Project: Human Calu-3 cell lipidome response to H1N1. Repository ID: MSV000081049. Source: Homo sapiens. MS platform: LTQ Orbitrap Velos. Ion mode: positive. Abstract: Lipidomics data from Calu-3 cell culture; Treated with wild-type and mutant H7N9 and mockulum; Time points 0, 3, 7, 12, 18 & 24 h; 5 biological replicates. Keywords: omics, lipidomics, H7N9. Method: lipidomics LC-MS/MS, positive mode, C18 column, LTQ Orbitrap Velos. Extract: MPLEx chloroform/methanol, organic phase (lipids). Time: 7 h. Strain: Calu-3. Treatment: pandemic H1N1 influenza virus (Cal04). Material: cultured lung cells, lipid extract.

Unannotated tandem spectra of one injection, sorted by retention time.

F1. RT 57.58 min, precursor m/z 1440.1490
718.630;24
719.666;29
720.633;100
721.594;45
722.615;6
732.623;5
733.657;7
734.651;15
735.596;6
903.738;8

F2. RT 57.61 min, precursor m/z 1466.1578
720.725;100
721.694;93
722.651;21
734.709;11
735.692;11
744.674;54
745.665;63
746.639;39
758.672;10
759.682;13

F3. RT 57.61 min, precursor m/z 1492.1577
718.599;60
720.617;67
721.637;70
744.627;51
745.655;64
746.644;100
747.631;72
770.605;73
771.639;89
774.601;60

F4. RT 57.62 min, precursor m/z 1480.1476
718.628;16
719.708;19
720.648;100
721.666;25
734.695;16
758.681;21
759.656;30
760.654;79
761.638;18
774.654;16

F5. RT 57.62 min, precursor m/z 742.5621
146.980;24
184.071;31
537.516;36
559.498;11
682.474;5
683.489;100
742.561;29

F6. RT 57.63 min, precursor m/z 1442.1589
720.596;75
721.627;100
722.635;32
734.632;11
735.647;15
736.655;5
903.666;7
904.707;9
905.731;3
1383.239;3

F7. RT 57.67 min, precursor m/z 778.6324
124.998;2
184.071;100
185.074;33
186.075;39
187.079;6
389.303;4
683.493;3

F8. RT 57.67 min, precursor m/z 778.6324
184.074;53
186.131;25
394.334;26
464.567;16
490.557;13
512.466;14
637.789;15
719.576;100
733.638;11
760.939;21

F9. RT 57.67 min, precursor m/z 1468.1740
720.642;63
721.609;100
722.607;58
723.626;14
734.650;12
735.644;17
746.649;63
747.633;96
748.613;61
761.698;18

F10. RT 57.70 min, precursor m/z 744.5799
183.997;100
480.429;3
504.346;10
603.560;21
684.519;8

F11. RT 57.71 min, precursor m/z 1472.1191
721.794;7
723.768;6
748.626;7
751.851;7
1099.957;7
1111.714;25
1112.713;100
1113.725;21
1114.560;7
1204.582;7

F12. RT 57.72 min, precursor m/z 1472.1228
720.676;11
721.648;29
722.547;12
723.629;29
747.760;12
748.598;9
750.732;36
763.987;16
1111.635;100
1112.642;29

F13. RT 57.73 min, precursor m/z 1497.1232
104.106;6
124.998;4
184.070;100
185.074;17
186.075;8
198.086;13
464.342;7
1032.945;4
1297.987;8
1298.809;5

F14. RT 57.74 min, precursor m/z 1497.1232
720.714;38
721.678;58
722.659;69
723.703;34
775.706;37
776.713;48
1124.610;52
1125.466;40
1137.266;68
1138.100;100

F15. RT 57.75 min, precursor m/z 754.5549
95.084;12
121.100;12
184.071;12
266.281;13
267.284;16
364.257;13
365.260;21
389.300;49
390.303;100
391.306;67

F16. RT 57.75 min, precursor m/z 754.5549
364.287;52
365.234;42
464.699;23
625.941;41
694.674;20
695.657;28
711.601;25
724.233;84
735.693;100
740.103;24

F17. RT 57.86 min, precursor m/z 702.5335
95.084;5
97.100;3
109.100;4
121.100;3
135.115;3
265.249;3
266.281;10
313.269;24
339.285;100
364.256;15

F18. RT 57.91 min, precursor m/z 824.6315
184.007;100
186.128;14
538.468;13
542.330;11
644.752;18
646.705;6
662.710;22
742.771;15
764.729;8
824.627;61

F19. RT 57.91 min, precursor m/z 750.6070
104.106;2
124.998;6
127.002;2
184.071;100
185.074;42
186.075;42
187.079;9

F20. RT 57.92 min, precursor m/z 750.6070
184.038;100
185.154;39
186.040;42
187.043;10
359.350;2
364.297;10
387.379;10
390.405;2
427.347;3
626.588;12

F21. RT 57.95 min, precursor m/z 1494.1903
746.723;88
747.675;100
748.636;21
760.674;14
761.669;16
762.720;4
929.729;8
930.729;9
1434.230;5
1435.195;3

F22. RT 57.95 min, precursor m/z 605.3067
159.078;12
213.161;11
215.140;28
223.049;28
243.171;11
271.202;54
279.111;100
297.121;15
335.173;31
605.307;28

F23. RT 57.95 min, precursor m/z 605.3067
223.037;14
241.033;22
271.157;30
279.181;93
297.063;44
335.226;100
353.146;16
399.200;13
493.252;47
549.217;94

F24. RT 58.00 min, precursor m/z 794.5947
184.057;100
184.918;3
508.444;3
526.354;10
554.311;2
653.601;3
735.630;15

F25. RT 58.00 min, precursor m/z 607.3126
223.048;7
224.052;6
279.110;29
280.114;41
281.116;20
297.121;5
298.125;6
336.176;5
495.188;6
607.313;100

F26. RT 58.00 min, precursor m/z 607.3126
279.074;35
280.059;54
281.061;32
335.115;35
336.170;62
337.149;57
494.261;30
495.225;43
550.337;29
551.269;100

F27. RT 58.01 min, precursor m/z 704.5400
184.070;54
266.281;5
267.284;8
314.272;5
339.284;62
340.288;100
341.291;66
364.255;10
365.259;15
366.263;9

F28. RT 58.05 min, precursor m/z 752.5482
266.144;3
364.222;100
389.269;44
390.250;6
392.332;3
611.634;2
734.598;18

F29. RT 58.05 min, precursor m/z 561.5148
93.069;29
95.084;64
97.064;28
97.100;31
107.084;31
109.100;38
121.100;54
123.115;17
135.115;41
279.264;100

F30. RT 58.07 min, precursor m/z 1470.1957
124.998;4
184.071;100
185.074;21
186.075;11

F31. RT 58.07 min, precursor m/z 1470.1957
720.562;34
721.617;92
722.652;75
723.781;41
746.691;32
747.738;87
748.686;100
749.684;32
762.672;18
932.929;17

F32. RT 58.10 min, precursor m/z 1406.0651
219.807;39
225.184;37
542.221;39
589.277;67
801.250;100
874.935;35
958.566;43
1191.433;41
1263.071;47
1298.078;97

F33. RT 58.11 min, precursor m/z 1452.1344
706.616;32
718.342;16
720.760;100
732.629;76
733.244;25
734.809;15
746.673;85
747.601;25
890.585;13
930.044;35

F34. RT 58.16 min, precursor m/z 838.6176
184.048;100
515.699;11
528.324;9
622.377;24
640.981;8
670.560;5
676.920;11
746.656;9
802.733;13
820.970;8

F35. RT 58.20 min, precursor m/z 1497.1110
124.998;4
184.071;100
185.074;23
186.075;13
187.077;3

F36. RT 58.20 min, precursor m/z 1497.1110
746.694;25
747.674;75
748.669;100
749.707;69
750.682;25
761.649;11
762.721;17
763.669;17
931.776;8
1437.331;11

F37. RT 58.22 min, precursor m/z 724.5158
120.964;39
164.006;47
184.071;100
185.074;40
186.075;39
279.264;26
441.231;17
561.515;12
583.497;12
681.472;31

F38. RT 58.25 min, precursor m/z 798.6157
183.963;100
184.984;27
186.039;11
414.300;8
505.285;8
591.581;6
657.669;16
675.538;9
739.508;8
755.525;78

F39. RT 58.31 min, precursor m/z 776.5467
91.053;3
93.068;5
105.068;4
184.070;100
185.074;29
186.075;21
187.077;4
294.311;10
385.268;34
392.288;7

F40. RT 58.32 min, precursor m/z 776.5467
183.966;4
385.294;33
392.273;100
591.593;6
733.633;2
758.648;20

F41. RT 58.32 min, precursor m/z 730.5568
135.115;5
184.071;100
292.296;7
293.299;10
339.284;57
340.288;93
341.291;51
390.272;8
391.275;13
392.277;9

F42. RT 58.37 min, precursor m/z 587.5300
93.069;40
95.084;100
97.063;28
97.100;32
107.084;28
109.100;53
121.099;47
135.115;37
305.279;26
587.531;26

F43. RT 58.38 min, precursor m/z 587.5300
261.762;19
305.378;100
411.480;57
475.356;19
489.459;23
495.899;33
514.564;20
551.591;34
569.400;79
570.488;65

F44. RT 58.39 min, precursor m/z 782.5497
184.161;18
478.373;3
486.315;4
526.503;4
599.564;18
602.651;4
604.750;3
641.708;35
723.569;100
764.599;5

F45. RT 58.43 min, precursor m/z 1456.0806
143.175;6
184.071;100
185.074;10
481.545;6
671.559;7
1262.990;9
1298.086;12
1337.062;6
1338.019;7
1422.394;6

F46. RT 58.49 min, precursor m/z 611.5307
203.143;7
269.179;14
285.188;14
289.239;6
305.268;14
307.275;100
453.504;6
519.593;17
537.539;11
593.561;27

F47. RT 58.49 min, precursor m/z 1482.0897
720.685;32
721.730;55
734.697;80
735.740;73
746.623;69
747.678;100
748.708;24
749.701;24
760.663;27
761.715;37

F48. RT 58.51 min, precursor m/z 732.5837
454.314;4
463.318;23
464.305;23
608.453;4
612.601;9
633.529;7
634.533;100
635.637;3
653.054;5
722.319;3

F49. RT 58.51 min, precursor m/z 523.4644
95.084;49
97.100;14
109.100;35
111.115;10
123.115;21
137.131;11
151.146;3
211.202;19
239.233;13
523.465;100

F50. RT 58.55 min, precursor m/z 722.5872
184.107;100
185.174;18
186.018;3
483.741;2
678.633;3

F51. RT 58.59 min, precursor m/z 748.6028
183.997;100
184.979;30
186.082;10

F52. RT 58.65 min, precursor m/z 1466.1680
719.784;4
720.651;89
734.678;14
745.837;3
746.702;100
747.776;5
760.636;17
903.749;6
929.753;9
1407.185;6

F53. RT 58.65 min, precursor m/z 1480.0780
720.682;38
721.660;17
734.599;100
735.674;41
746.615;95
747.690;51
748.749;27
760.563;53
761.685;25
917.847;14

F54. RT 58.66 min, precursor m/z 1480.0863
720.638;40
732.699;15
733.897;27
734.715;73
746.763;100
747.770;26
748.679;25
759.785;7
760.669;42
917.377;11

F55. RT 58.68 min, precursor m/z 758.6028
184.050;80
294.297;100
295.341;16
448.456;15
613.615;11
633.454;9
634.724;19
635.585;80
660.811;14
699.429;6

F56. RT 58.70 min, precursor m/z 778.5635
93.069;10
95.084;8
107.084;7
119.084;9
121.100;7
133.099;7
294.311;19
361.269;8
387.284;100
392.287;22

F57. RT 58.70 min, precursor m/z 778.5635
361.377;5
364.245;3
387.284;40
390.334;5
392.293;100
418.261;20
637.678;6
760.690;24

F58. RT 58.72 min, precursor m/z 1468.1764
720.584;77
721.599;100
722.609;19
734.669;13
735.640;18
746.577;97
747.605;85
748.664;17
760.644;15
1408.068;16

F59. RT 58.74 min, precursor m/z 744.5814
184.007;100
480.383;3
504.458;12
603.617;4
684.681;3
685.639;13

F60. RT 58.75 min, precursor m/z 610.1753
149.043;20
221.081;30
239.091;14
281.047;16
285.006;35
299.057;21
355.065;100
400.979;13
415.031;10
418.989;8

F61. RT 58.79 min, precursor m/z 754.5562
119.084;23
203.176;23
295.315;24
361.269;58
362.272;100
363.275;59
365.300;20
392.287;28
393.290;42
394.293;22

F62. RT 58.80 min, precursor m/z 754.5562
361.417;23
362.320;38
392.282;85
393.197;68
394.364;42
695.661;84
710.615;15
711.692;15
735.635;100
736.607;46

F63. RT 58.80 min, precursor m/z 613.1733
149.043;47
221.081;50
222.082;30
285.005;39
286.006;40
287.003;43
355.065;41
356.066;88
357.063;94
358.063;100

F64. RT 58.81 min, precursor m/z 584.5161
203.196;64
285.711;69
304.917;47
313.305;100
336.235;60
349.095;34
499.995;31
504.766;35
558.822;57
580.562;51

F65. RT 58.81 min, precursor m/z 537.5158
95.084;88
97.100;37
109.100;60
123.115;33
239.234;16
281.292;17
282.275;100
297.274;23
299.302;14
300.058;14

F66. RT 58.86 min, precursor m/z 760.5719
184.004;100
294.315;57
309.366;5
320.298;13
350.232;4
507.672;5
614.540;8
636.494;80
717.894;4
743.663;3

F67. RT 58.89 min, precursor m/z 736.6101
146.980;4
184.071;100
185.074;26
186.075;11
295.315;3
590.551;3

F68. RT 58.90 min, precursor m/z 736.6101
294.260;10
441.472;3
589.631;10
590.587;100
591.617;16
611.696;41
612.708;89
629.622;7
638.680;3
705.093;7

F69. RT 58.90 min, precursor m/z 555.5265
231.241;4
313.356;12
386.440;3
427.850;2
499.436;2
537.555;100

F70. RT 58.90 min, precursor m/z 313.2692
95.084;11
97.100;4
103.074;2
109.100;8
111.116;1
123.115;4
137.131;2
239.234;4
257.244;12
313.270;100

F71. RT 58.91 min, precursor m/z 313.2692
71.041;7
83.108;13
95.063;21
109.091;18
111.094;4
123.068;16
137.115;17
151.140;6
239.190;76
257.204;100

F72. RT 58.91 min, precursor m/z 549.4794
95.084;44
97.100;19
109.100;30
121.100;16
123.115;17
135.115;16
264.265;100
265.268;48
282.275;20
549.480;84

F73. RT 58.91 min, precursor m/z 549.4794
149.151;19
163.107;20
211.253;22
219.264;38
237.283;92
247.304;24
265.316;100
349.269;16
467.314;29
531.590;26

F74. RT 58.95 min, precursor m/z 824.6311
184.012;100
185.004;23
186.030;10
639.688;2
683.652;3
765.635;7

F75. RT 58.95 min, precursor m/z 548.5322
252.265;11
264.265;100
282.275;19
284.291;2
530.522;3
548.532;5

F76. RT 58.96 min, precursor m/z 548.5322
135.094;22
211.239;46
212.220;26
237.193;27
265.197;36
321.247;50
404.124;12
475.451;16
518.713;42
530.700;100

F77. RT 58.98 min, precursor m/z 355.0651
266.953;100
351.289;4
355.067;35

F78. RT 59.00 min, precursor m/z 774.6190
184.059;100
185.046;25
186.103;9
633.622;7
651.558;2
731.507;26

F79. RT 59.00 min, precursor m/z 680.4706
297.270;35
364.352;58
432.223;37
512.490;44
591.602;60
596.768;61
603.561;62
661.614;100
662.474;56
663.540;36

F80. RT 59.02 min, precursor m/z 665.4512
384.138;10
385.141;7
439.196;12
440.200;47
441.203;42
495.259;13
496.263;73
497.265;100
552.322;7
553.327;16

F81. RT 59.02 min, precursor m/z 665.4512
309.364;3
327.237;2
553.454;16
582.456;3
608.374;9
609.429;100
611.248;3
613.373;3

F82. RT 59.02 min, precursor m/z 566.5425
109.044;8
152.849;9
165.011;8
264.265;100
282.277;20
352.409;9
360.246;11
383.029;8
545.913;8

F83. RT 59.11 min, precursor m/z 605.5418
95.084;100
97.100;52
109.100;67
111.115;27
121.100;41
123.115;32
135.115;40
149.130;19
265.249;28
605.542;94

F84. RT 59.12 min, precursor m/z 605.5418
135.076;8
137.066;5
149.074;6
247.211;19
249.289;7
265.242;100
266.233;8
267.240;39
321.262;18
531.584;19

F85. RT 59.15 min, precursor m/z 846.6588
184.110;28
468.472;3
506.686;3
580.769;4
662.549;3
690.478;2
705.711;4
786.566;22
787.611;100
788.253;4

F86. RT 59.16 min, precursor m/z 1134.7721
264.270;19
356.068;19
550.577;22
824.612;18
990.899;14
1036.790;25
1091.233;15
1099.209;23
1109.821;16
1116.862;100

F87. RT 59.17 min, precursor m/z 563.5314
135.092;15
137.135;10
163.049;11
205.143;7
233.231;8
239.224;8
281.231;7
289.306;47
297.290;9
307.247;100

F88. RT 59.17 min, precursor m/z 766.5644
93.069;9
95.084;13
107.084;8
121.099;12
146.980;12
184.070;94
280.296;18
378.271;20
389.299;100
406.302;10

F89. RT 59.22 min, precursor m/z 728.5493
95.084;10
109.100;7
121.100;6
294.311;9
337.269;100
339.284;49
364.256;6
365.300;32
390.272;8
392.287;18

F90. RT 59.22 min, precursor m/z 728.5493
337.266;19
338.126;7
364.248;15
365.410;5
390.307;44
392.320;100
459.222;8
630.417;4
684.679;5
710.604;33

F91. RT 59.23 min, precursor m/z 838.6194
183.984;100
464.393;16
500.466;9
511.022;12
551.237;14
655.907;10
658.779;18
779.624;59
830.358;10
835.518;10

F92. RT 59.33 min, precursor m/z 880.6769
386.383;55
433.903;33
452.554;100
471.534;34
585.103;45
596.505;49
822.118;91
822.760;65
824.432;72
874.166;75

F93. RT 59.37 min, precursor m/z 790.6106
184.012;100
184.973;29
185.968;11
506.378;2
605.624;3
610.683;3
628.755;2
790.618;4

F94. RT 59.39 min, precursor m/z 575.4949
95.084;82
97.100;43
109.100;52
121.100;63
123.115;26
135.115;61
149.130;29
237.218;24
265.249;24
575.495;100

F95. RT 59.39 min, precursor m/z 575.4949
137.022;26
149.157;36
175.173;26
247.237;58
251.266;25
263.185;30
265.318;100
293.215;30
313.362;24
501.704;35

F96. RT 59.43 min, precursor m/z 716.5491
184.071;22
280.296;3
313.269;5
325.269;4
339.284;100
353.300;56
364.256;10
367.315;5
378.271;18

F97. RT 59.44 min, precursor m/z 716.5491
184.012;12
307.767;10
353.330;22
377.263;31
419.251;15
479.986;19
657.237;34
697.478;17
699.800;11
716.548;100

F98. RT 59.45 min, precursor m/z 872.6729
184.089;15
309.257;21
464.420;16
490.347;38
492.478;25
504.412;21
564.539;20
689.695;15
812.696;43
813.571;100

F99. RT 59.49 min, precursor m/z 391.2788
92.940;51
107.124;100
145.104;34
173.159;51
215.246;38
217.109;39
223.076;37
243.094;25
373.310;39
381.100;52

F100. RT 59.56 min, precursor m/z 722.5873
184.013;100
185.172;32
345.284;65
477.389;35
513.888;56
576.635;38
597.538;85
599.569;31
651.342;69
687.106;22

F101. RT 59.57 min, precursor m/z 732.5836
179.840;9
184.110;100
587.578;8
609.827;12
633.842;21
634.600;15
635.915;9
648.283;12
678.207;14
701.775;9

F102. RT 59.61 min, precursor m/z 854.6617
347.098;9
487.526;12
488.397;19
670.791;12
671.571;13
713.695;9
757.730;10
767.552;11
795.543;100
808.741;13

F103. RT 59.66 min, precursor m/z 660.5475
202.139;45
247.237;43
265.310;78
266.246;92
303.182;74
304.281;52
321.340;100
377.320;47
642.718;66
644.019;81

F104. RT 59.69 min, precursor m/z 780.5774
95.084;14
146.980;100
184.071;68
293.279;16
387.284;15
388.288;34
389.291;21
391.316;25
575.538;13
721.505;39

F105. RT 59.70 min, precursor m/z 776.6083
120.965;5
124.998;2
164.006;7
184.071;100
185.074;21
186.075;18
187.079;3
613.551;2
635.527;5
733.504;8

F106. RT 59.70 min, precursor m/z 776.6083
184.098;20
186.063;6
392.369;6
414.335;6
591.685;11
613.645;8
635.808;7
653.657;10
733.625;100
776.618;15

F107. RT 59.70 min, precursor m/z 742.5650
95.084;8
146.980;35
184.071;100
339.285;54
353.300;51
390.272;7
404.287;9
537.516;22
559.498;7
683.488;24

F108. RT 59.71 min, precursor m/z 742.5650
184.059;16
457.466;5
459.301;10
502.307;6
602.544;5
627.800;6
683.535;100
684.675;11
699.481;6
726.713;3

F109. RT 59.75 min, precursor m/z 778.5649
91.053;7
93.069;7
95.084;6
105.068;8
119.084;7
131.084;6
133.099;6
294.312;21
387.284;100
392.287;23

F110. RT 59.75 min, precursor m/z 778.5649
181.912;10
369.314;7
387.406;27
392.452;50
430.308;6
441.428;8
523.658;22
654.539;100
760.988;41
767.185;10

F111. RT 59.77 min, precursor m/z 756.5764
146.980;27
184.071;62
363.285;13
364.288;21
365.290;11
392.319;12
551.533;34
573.519;10
697.505;100
756.578;30

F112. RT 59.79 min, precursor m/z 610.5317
149.043;20
221.081;29
239.091;10
281.047;18
283.258;13
285.005;27
299.057;21
355.065;100
356.065;12
400.978;16

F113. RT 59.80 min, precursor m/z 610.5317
282.039;7
283.296;13
355.061;59
356.074;100
371.146;7
415.122;7
554.392;7
575.786;4
578.225;4
594.200;8

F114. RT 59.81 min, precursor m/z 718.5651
184.146;100
247.221;11
265.263;8
304.296;5
361.392;4
480.573;17
605.397;7
660.515;18
699.761;6
700.635;16

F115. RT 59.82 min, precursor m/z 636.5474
184.082;36
215.179;15
281.274;18
309.250;100
509.280;23
590.435;15
601.588;25
610.907;17
618.696;26
619.607;83

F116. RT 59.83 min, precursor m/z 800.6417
183.992;24
184.972;6
186.078;2
414.360;6
489.268;3
507.393;4
659.653;16
677.647;13
741.670;2
757.574;100

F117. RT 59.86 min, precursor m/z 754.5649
95.084;11
107.084;5
109.100;7
121.100;6
266.280;5
294.312;9
363.284;100
364.256;11
391.315;71
392.287;19

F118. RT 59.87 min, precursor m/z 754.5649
364.309;74
365.395;52
391.313;40
392.399;100
393.398;81
614.586;34
656.821;25
696.814;22
712.610;26
737.551;94
